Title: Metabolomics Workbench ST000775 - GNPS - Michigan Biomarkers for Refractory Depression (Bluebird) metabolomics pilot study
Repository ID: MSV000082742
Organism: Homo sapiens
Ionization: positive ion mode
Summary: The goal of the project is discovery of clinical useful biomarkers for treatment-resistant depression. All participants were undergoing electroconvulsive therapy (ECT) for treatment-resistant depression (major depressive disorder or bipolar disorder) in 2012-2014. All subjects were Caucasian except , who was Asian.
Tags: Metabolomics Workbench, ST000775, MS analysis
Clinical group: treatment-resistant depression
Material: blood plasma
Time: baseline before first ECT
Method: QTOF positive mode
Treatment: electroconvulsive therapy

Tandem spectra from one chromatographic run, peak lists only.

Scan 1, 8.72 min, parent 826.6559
100.1161[1]
184.0744[2]
195.0345[15]
264.2704[2]
295.1985[1]
493.3779[2]
507.3949[1]
515.4052[1]
569.4635[1]
577.5146[1]
595.4722[6]
597.4796[5]
599.5042[1]
623.5001[12]
628.6565[2]
632.6190[1]
646.6269[1]
646.6754[1]
658.6319[2]
688.5861[4]
764.5458[2]
766.5082[1]
766.5817[3]
766.6235[15]
766.6815[1]
767.5746[1]
767.6137[1]
767.6418[2]
768.5414[2]
768.6274[2]
791.6696[2]
808.6635[1]
808.6990[7]
808.7480[1]
809.6119[3]
826.6556[100]

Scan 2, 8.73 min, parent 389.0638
116.9682[30]
134.9785[4]
152.9887[2]
195.0357[100]
329.0064[2]
371.0534[21]
389.0643[7]

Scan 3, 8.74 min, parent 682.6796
59.0621[11]
59.0703[4]
147.1170[2]
184.0719[2]
264.2677[3]
265.2669[3]
381.3032[2]
383.3376[3]
384.3195[5]
409.3248[2]
411.3360[1]
437.3606[14]
441.2204[2]
465.3746[1]
465.4050[6]
493.4117[12]
496.2673[5]
497.2437[6]
497.2763[6]
552.3059[4]
552.3408[3]
553.3213[2]
577.5020[6]
608.3793[5]
609.3736[2]
609.3997[5]
619.6231[32]
624.6281[3]
637.6417[9]
647.5651[14]
647.6218[3]
664.6224[4]
665.4471[39]
665.4872[16]
665.5821[2]
682.6775[100]

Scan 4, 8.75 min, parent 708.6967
59.0621[10]
100.1102[1]
263.2010[1]
384.3174[3]
385.3297[2]
385.3477[3]
386.3504[5]
408.3278[5]
409.3288[4]
410.3295[5]
411.3357[6]
412.3579[6]
413.3513[1]
422.6808[1]
433.3348[3]
434.3341[5]
435.3232[5]
435.3481[2]
493.4221[5]
523.4573[1]
549.4730[1]
574.5081[2]
575.4811[3]
587.0668[3]
593.5218[4]
593.5542[1]
593.5717[1]
593.5974[2]
602.5123[2]
603.4930[1]
603.5179[2]
603.5420[3]
632.6676[1]
691.4877[3]
691.5880[3]
708.6938[100]

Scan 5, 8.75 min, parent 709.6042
59.0624[21]
89.0595[1]
100.1102[1]
133.0876[3]
217.0348[3]
282.2741[1]
388.3623[4]
411.0498[6]
412.3484[4]
457.3573[6]
605.0612[3]
618.6353[7]
692.4852[8]
709.6035[100]

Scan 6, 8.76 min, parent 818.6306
161.1331[5]
184.0726[2]
195.0340[1]
201.1593[1]
243.2128[1]
263.1656[1]
267.2045[1]
285.2207[1]
311.2599[3]
499.3739[26]
523.3752[1]
525.3832[1]
525.4033[1]
547.3760[4]
595.4687[21]
756.5720[1]
758.5867[1]
760.5908[2]
783.5815[1]
801.5967[5]
801.6522[1]
815.9974[1]
818.6250[100]

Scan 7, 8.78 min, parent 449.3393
59.0636[88]
116.9689[13]
195.0323[30]
195.0459[6]
197.0304[3]
197.0442[6]
197.0541[9]
253.0952[18]
254.0998[7]
389.0318[9]
431.3221[28]
449.3376[100]

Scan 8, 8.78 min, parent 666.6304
81.0753[3]
245.2359[2]
250.2540[14]
252.2706[16]
264.2695[43]
264.2910[9]
280.2802[9]
282.2775[6]
298.2761[3]
311.2928[2]
311.3095[3]
313.2573[8]
339.2989[34]
367.3279[25]
369.3511[50]
382.3562[1]
524.9765[5]
551.4991[2]
589.4858[4]
610.4143[11]
618.6069[21]
630.6014[18]
630.6323[2]
631.5500[44]
631.5876[23]
648.6251[78]
648.6522[29]
649.6011[4]
649.6802[8]
664.5073[6]
666.6235[100]

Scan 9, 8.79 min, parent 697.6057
59.0631[18]
135.1173[2]
147.1172[2]
148.1171[1]
149.1277[2]
161.1333[2]
162.1401[1]
175.1461[2]
187.1401[1]
204.1802[1]
229.1959[1]
234.2300[1]
243.2081[2]
244.2099[1]
257.2256[2]
258.2266[1]
259.2372[1]
273.2563[1]
287.2738[1]
288.2788[1]
293.2114[7]
294.2141[6]
311.2192[6]
312.2240[3]
369.3508[48]
370.3510[79]
579.5515[1]
580.5389[1]
582.5289[3]
582.5494[3]
618.6009[1]
638.4446[2]
680.5629[12]
695.3200[1]
695.3714[2]
697.6007[100]

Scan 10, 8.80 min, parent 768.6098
161.1310[5]
163.1429[1]
184.0738[2]
243.2102[1]
261.2196[1]
263.1630[1]
285.2431[1]
311.2620[1]
337.2747[1]
339.2802[1]
467.3680[2]
471.3464[2]
473.3610[14]
495.4020[2]
497.3621[1]
499.3736[2]
501.3964[1]
519.4283[1]
519.4462[1]
523.3701[6]
525.3889[5]
527.4067[4]
543.7560[1]
545.4543[37]
547.4643[1]
547.4903[1]
579.5305[3]
627.5328[1]
651.6392[1]
709.5227[1]
751.5812[2]
751.6129[1]
768.6102[100]

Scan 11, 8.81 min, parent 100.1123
53.0080[1]
53.0421[4]
55.0574[100]
59.0622[1]
83.0876[75]
100.1140[53]

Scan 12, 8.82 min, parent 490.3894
100.1144[45]
116.9660[5]
149.0196[20]
196.0357[50]
237.0841[100]
238.0841[32]
295.1331[29]
432.2639[26]
455.3266[54]
490.3831[37]

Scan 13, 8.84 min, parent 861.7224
59.0629[31]
60.0640[5]
116.9730[10]
184.0645[4]
195.0339[100]
196.0398[34]
197.0356[4]
217.0196[4]
223.0877[6]
522.4786[12]
545.4625[13]
564.4525[6]
570.4603[13]
572.4879[13]
598.4963[27]
605.4771[10]
661.5169[11]
662.5555[4]
667.5435[7]
676.6355[14]
739.4686[4]
757.5774[4]
762.5967[4]
801.4038[17]
801.4560[58]
801.5252[23]
803.5939[8]
817.4982[4]
826.6387[8]
826.6736[54]
826.7071[61]
826.7375[12]
843.7509[16]
844.6818[40]
844.7946[4]
856.6249[12]

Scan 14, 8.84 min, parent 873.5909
59.0628[3]
116.9647[3]
116.9723[2]
134.9782[2]
152.9924[1]
184.0709[7]
185.0769[1]
195.0353[67]
237.0845[2]
253.0942[5]
312.2068[1]
576.4955[1]
600.5022[2]
614.4664[1]
667.4669[2]
813.4277[1]
813.4921[3]
815.6630[3]
815.7007[1]
838.6824[1]
870.8496[1]
873.5891[100]

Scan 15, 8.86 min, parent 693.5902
59.0631[6]
265.2613[1]
266.2815[6]
301.1763[1]
354.3680[1]
369.3591[7]
521.5443[2]
552.5036[4]
578.5272[4]
593.6181[2]
596.2308[3]
602.5955[3]
602.6354[2]
633.4702[2]
635.5306[21]
635.5605[9]
658.5847[8]
675.6638[6]
693.5906[100]

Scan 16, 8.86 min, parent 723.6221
59.0630[18]
323.2312[1]
369.3524[3]
370.3524[3]
495.4485[1]
517.4254[1]
608.5616[1]
663.4756[1]
706.5024[3]
706.5413[1]
721.3102[1]
723.6176[100]

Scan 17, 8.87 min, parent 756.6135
149.0923[9]
161.1314[9]
184.0712[50]
269.2311[7]
293.2312[8]
311.2328[9]
311.2521[7]
411.3503[99]
437.3574[9]
455.3288[12]
457.3257[8]
459.3244[6]
461.3533[27]
471.3414[7]
483.3491[32]
483.3652[14]
485.3545[12]
485.3823[10]
499.3779[41]
511.4058[10]
513.3803[10]
525.4240[7]
527.4203[14]
533.4535[77]
533.4757[27]
551.4893[19]
573.4876[100]
575.4828[7]
597.4972[26]
623.4921[22]
641.6002[8]
674.6559[9]
687.5410[8]
698.6018[10]
721.5966[12]
739.5652[17]

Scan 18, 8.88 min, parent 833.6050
59.0628[1]
116.9671[3]
134.9753[1]
152.9845[1]
184.0705[3]
195.0352[69]
196.0337[1]
397.3811[2]
398.3779[2]
402.2955[2]
500.3706[1]
512.3783[1]
548.4818[1]
549.4786[1]
552.5117[2]
560.4238[3]
573.4904[1]
576.4821[1]
590.5000[1]
650.5833[2]
773.4034[1]
773.4532[2]
773.5295[1]
773.6249[2]
774.5555[1]
774.6035[1]
798.6465[2]
804.1460[1]
816.6553[2]
816.6822[3]
833.6078[100]

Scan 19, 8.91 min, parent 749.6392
59.0629[47]
264.2695[20]
499.3712[6]
521.4493[5]
543.4367[12]
602.6106[2]
614.6086[3]
614.6330[6]
632.6273[100]
644.6390[3]
650.6415[35]
662.6343[4]
689.5989[6]
747.1450[4]
747.2047[3]

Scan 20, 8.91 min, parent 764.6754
83.0867[2]
100.1134[22]
579.5275[5]
762.1935[1]
764.6683[100]

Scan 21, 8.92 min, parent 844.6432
116.9679[1]
161.1317[5]
184.0718[2]
195.0352[15]
263.1620[1]
293.2277[1]
311.2491[2]
337.2708[1]
499.3755[23]
523.3745[4]
525.3887[5]
547.3728[1]
549.3879[1]
573.3885[4]
595.4660[1]
621.4846[21]
632.6399[1]
786.6033[1]
827.6175[3]
841.9275[1]
844.6418[100]

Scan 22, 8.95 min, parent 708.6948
59.0636[56]
95.0858[1]
121.1005[1]
123.1177[2]
135.1178[3]
239.2394[2]
245.2268[2]
247.2393[1]
263.2364[5]
264.2676[5]
265.2524[4]
408.0399[1]
409.3303[100]
411.3461[80]
435.3452[81]
437.3602[51]
439.3732[3]
463.3756[51]
465.3910[28]
467.4051[3]
491.4064[38]
493.4200[7]
519.4395[28]
521.4540[65]
547.4678[46]
549.4917[2]
575.5014[79]
603.5317[43]
609.6276[3]
614.6116[2]
632.6281[21]
650.6418[3]
691.5840[8]
706.3227[2]
706.4063[2]
706.4412[2]

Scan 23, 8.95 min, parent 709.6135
59.0634[86]
60.0652[5]
263.2389[4]
264.2698[6]
265.2635[5]
409.3303[69]
410.3320[89]
411.3443[46]
412.3486[67]
435.3476[47]
436.3473[72]
437.3603[29]
438.3633[42]
463.3785[23]
464.3788[40]
465.3932[12]
466.3970[24]
491.4065[13]
492.4111[30]
494.4297[7]
519.4383[12]
520.4405[25]
521.4543[23]
522.4575[62]
547.4708[13]
548.4713[46]
575.5026[21]
576.5051[100]
603.5272[8]
604.5359[59]
632.6310[5]
633.6384[27]
651.6484[6]
692.5844[12]
707.3548[5]
709.6121[81]

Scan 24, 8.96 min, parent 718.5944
85.0960[1]
161.1314[5]
184.0740[3]
185.0712[1]
264.2585[3]
264.2714[9]
282.2816[4]
339.2986[3]
417.3073[3]
419.3148[1]
445.3256[14]
445.3570[2]
473.3367[2]
473.3557[12]
479.4166[2]
495.4393[70]
501.3835[9]
501.4169[3]
529.4045[3]
529.4515[2]
576.5027[1]
577.5231[4]
603.5524[1]
614.6058[2]
614.6310[1]
632.6343[26]
650.6488[5]
683.5882[2]
718.5961[100]

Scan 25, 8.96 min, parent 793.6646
59.0632[4]
100.1136[2]
103.0882[1]
129.1003[1]
144.1012[6]
184.0722[5]
195.0358[2]
217.0081[1]
264.2668[1]
432.3472[1]
493.3698[1]
493.3852[2]
494.3884[8]
526.4196[1]
538.4998[2]
549.4923[2]
566.5204[2]
604.5426[5]
608.5660[2]
616.4913[1]
631.6177[1]
632.6334[5]
650.6348[2]
672.6059[2]
672.6285[4]
673.6317[6]
675.6379[2]
687.5673[1]
733.5963[1]
733.6356[11]
733.6623[1]
734.6190[1]
775.7571[1]
791.1016[1]
791.1393[1]
793.6646[100]

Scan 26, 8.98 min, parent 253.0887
59.0633[37]
88.9374[3]
114.9529[3]
116.9681[70]
134.9788[7]
152.9893[3]
195.0359[100]
253.0885[11]

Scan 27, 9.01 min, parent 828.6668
83.0849[1]
88.0774[1]
100.1127[1]
116.9659[2]
184.0732[2]
195.0354[21]
285.2385[1]
313.2708[3]
339.2873[2]
493.4034[1]
507.4136[3]
509.4221[3]
519.4258[1]
521.4476[1]
531.3922[1]
569.4626[6]
571.4682[5]
597.4805[33]
599.5020[6]
625.5167[17]
627.5310[1]
634.6324[1]
634.6606[1]
665.6331[1]
743.4359[1]
769.4417[1]
769.4769[1]
811.4681[1]
811.5948[1]
811.6345[3]
825.9932[1]
826.0929[2]
828.6688[100]

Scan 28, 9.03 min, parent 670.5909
71.0857[1]
127.1161[1]
133.1010[1]
137.1364[1]
148.1241[1]
151.1481[1]
341.3054[7]
369.3079[3]
369.3398[10]
370.3530[4]
383.3142[18]
397.3286[42]
397.3877[1]
411.3456[15]
425.3649[7]
425.3979[1]
439.3848[1]
453.3873[1]
453.3966[1]
467.4000[1]
481.4121[2]
495.4445[2]
509.4519[4]
523.4565[4]
523.4949[1]
537.4923[13]
551.4862[1]
551.5043[4]
565.5162[21]
593.5377[1]
635.5938[27]
635.6427[1]
653.5732[1]
653.6014[1]
656.6264[2]
670.5917[100]

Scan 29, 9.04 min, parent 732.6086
93.0697[1]
133.0978[1]
149.0972[1]
161.1313[1]
184.0736[9]
237.2249[1]
311.2562[1]
313.2777[1]
411.3536[1]
437.3655[1]
459.3486[7]
461.3563[5]
473.3584[1]
487.3890[3]
493.4138[3]
495.4273[1]
495.4436[1]
501.3730[1]
509.4589[16]
548.7532[1]
549.4852[53]
672.5791[1]
672.5975[1]
673.6304[1]
697.6221[1]
715.5880[4]
724.4799[1]
732.5983[100]

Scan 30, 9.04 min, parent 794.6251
161.1313[3]
184.0732[2]
203.1843[1]
263.1638[1]
269.2262[1]
285.2422[2]
287.2372[1]
473.3604[15]
493.3925[1]
494.3818[1]
495.3416[2]
495.4057[1]
499.3784[2]
501.3765[1]
501.4011[2]
521.3625[1]
521.4102[1]
521.4437[1]
523.3710[1]
525.3856[1]
527.4097[11]
545.4476[1]
549.3812[1]
549.4051[1]
558.5413[1]
571.4709[20]
573.4804[1]
575.4922[1]
577.5204[1]
709.5459[2]
734.5938[1]
753.3460[1]
775.5495[1]
776.6985[1]
777.6031[4]
794.6270[100]

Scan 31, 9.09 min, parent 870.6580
161.1322[3]
184.0720[1]
195.0350[2]
237.0832[6]
263.1630[1]
311.2389[1]
523.3706[1]
525.3915[15]
549.3912[3]
553.4294[1]
573.4001[3]
580.3557[1]
621.4957[2]
647.4991[12]
649.5050[1]
676.5330[1]
676.5695[1]
676.6591[2]
812.6176[1]
843.4533[1]
853.6354[2]
853.6755[1]
867.9420[1]
870.6658[100]

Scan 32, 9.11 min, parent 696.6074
135.1172[1]
147.1174[2]
161.1311[1]
243.2101[2]
293.2079[6]
311.2211[7]
369.3511[66]
383.3172[3]
397.3289[15]
409.3294[10]
411.3452[3]
423.3447[13]
425.3593[3]
437.3560[4]
439.3683[4]
441.2943[1]
451.3798[5]
467.4055[1]
479.3982[2]
481.4260[2]
495.4371[4]
507.4356[2]
509.4449[2]
523.4610[2]
535.4746[3]
549.4785[2]
563.5014[5]
577.5211[2]
579.5246[2]
581.5345[14]
591.5344[12]
647.4570[6]
660.6720[1]
678.6727[9]
679.5688[4]
696.6025[100]

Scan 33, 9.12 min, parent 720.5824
59.0627[2]
135.1150[2]
184.0741[7]
189.1635[2]
195.0358[3]
264.2694[2]
287.2878[5]
292.2810[3]
317.2083[6]
335.2301[3]
337.2726[8]
339.2862[5]
363.3000[3]
365.3155[6]
369.3494[69]
381.3110[12]
381.3349[3]
423.3401[4]
423.3763[3]
423.4053[2]
447.3602[4]
465.4000[2]
467.4060[3]
481.4359[2]
537.4708[3]
537.4961[8]
575.5052[8]
579.5325[20]
652.6539[7]
685.5361[4]
685.5618[2]
685.5946[8]
685.6216[10]
685.6489[4]
703.5560[10]
720.5856[100]

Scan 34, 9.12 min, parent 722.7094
59.0631[15]
369.3516[5]
370.3545[2]
423.3483[12]
425.3622[30]
437.3606[10]
449.3662[13]
451.3767[27]
463.3785[20]
465.3904[7]
477.3928[17]
479.4032[9]
491.4101[7]
493.4200[3]
505.4211[8]
507.4433[4]
519.4423[9]
521.4553[17]
533.4564[11]
535.4706[20]
547.4705[21]
549.4866[4]
561.4870[20]
575.5007[7]
589.5178[3]
607.5580[4]
617.6552[2]
623.6581[3]
634.6435[2]
635.6484[10]
646.6362[3]
687.6292[2]
704.7035[3]
705.4888[3]
705.6350[2]
722.7059[100]

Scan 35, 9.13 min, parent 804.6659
88.0768[1]
100.1137[2]
184.0746[2]
311.2574[1]
313.2765[2]
337.2673[1]
489.3981[1]
493.4211[9]
495.4424[4]
505.4044[1]
507.4057[1]
509.4207[1]
521.4552[2]
531.4072[2]
545.4440[2]
545.4630[2]
547.4718[5]
549.4835[6]
559.4413[1]
561.4457[1]
573.4850[28]
575.5001[31]
577.5189[6]
601.5071[7]
621.4540[1]
621.4797[3]
744.4600[1]
745.4159[1]
745.4770[4]
751.4650[1]
769.6424[1]
787.6450[8]
801.6113[1]
802.0026[1]
802.0853[1]
804.6674[100]

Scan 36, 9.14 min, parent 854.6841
59.0625[1]
88.0766[1]
184.0732[3]
311.2660[1]
313.2732[1]
339.2897[2]
447.3811[1]
495.4141[1]
509.4159[1]
533.4236[2]
535.4342[3]
543.4405[1]
545.4558[1]
547.4608[1]
571.4832[1]
573.4778[1]
576.4687[1]
581.3965[1]
595.4733[4]
597.4828[9]
599.5102[3]
623.4997[21]
624.4887[1]
625.5175[13]
627.5358[1]
647.4910[1]
648.4836[1]
651.5268[1]
690.5770[1]
779.5923[1]
796.6188[1]
819.6547[1]
837.6545[4]
837.7185[1]
851.9337[1]
854.6804[100]

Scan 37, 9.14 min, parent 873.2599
59.0619[16]
161.1006[14]
161.1335[14]
162.1361[8]
184.0741[38]
195.0356[99]
217.1580[31]
227.1798[7]
337.2709[11]
525.3837[17]
525.4105[46]
526.3979[28]
527.4077[22]
528.4177[19]
547.4546[11]
549.4724[8]
552.4356[40]
563.4689[26]
573.5001[9]
575.4174[35]
576.3927[13]
576.4077[9]
576.4360[39]
600.4946[15]
621.4991[30]
622.4865[33]
649.5135[100]
649.5419[9]
650.4996[36]
650.5293[44]
815.6744[26]
855.6390[18]
856.6284[46]
856.6489[14]
856.6856[19]
873.2631[97]

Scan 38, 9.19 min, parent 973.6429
116.9679[6]
134.9784[1]
195.0363[100]
237.0812[1]
445.3678[1]
779.5890[3]
815.6096[2]
869.5878[1]
888.7052[1]
891.7100[2]
913.5446[2]
913.6369[2]
970.5907[1]
973.6433[98]

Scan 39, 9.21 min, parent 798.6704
161.1318[9]
162.1370[5]
163.1482[3]
184.0742[3]
217.0178[27]
262.2215[3]
262.2536[5]
311.2592[3]
313.2699[4]
411.0461[49]
477.3902[12]
479.4083[11]
499.3752[6]
500.3742[6]
501.3896[21]
502.3955[24]
503.4018[29]
523.3727[7]
524.3821[18]
525.3868[23]
526.3943[7]
527.4014[12]
547.4622[4]
573.4880[19]
574.4874[69]
575.4893[100]
576.5042[7]
577.5016[6]
587.0489[3]
597.4841[27]
605.0714[20]
623.4962[3]
716.5861[27]
780.7148[17]
781.6277[19]
796.1093[3]

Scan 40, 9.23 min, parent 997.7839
59.0634[2]
165.0938[1]
195.0331[2]
289.2813[1]
304.1949[1]
307.2937[1]
417.3684[2]
427.3649[1]
429.3721[79]
430.3768[13]
445.3661[27]
446.3828[1]
447.3726[1]
487.4252[1]
488.4312[6]
503.3850[1]
503.4264[2]
504.4309[3]
715.5663[2]
729.5839[1]
761.5663[1]
761.5915[1]
802.5695[1]
802.6170[1]
803.6042[15]
915.6811[2]
917.7126[1]
937.5677[3]
937.5955[2]
939.7375[1]
979.7526[1]
980.7975[3]
994.6268[1]
997.7827[100]
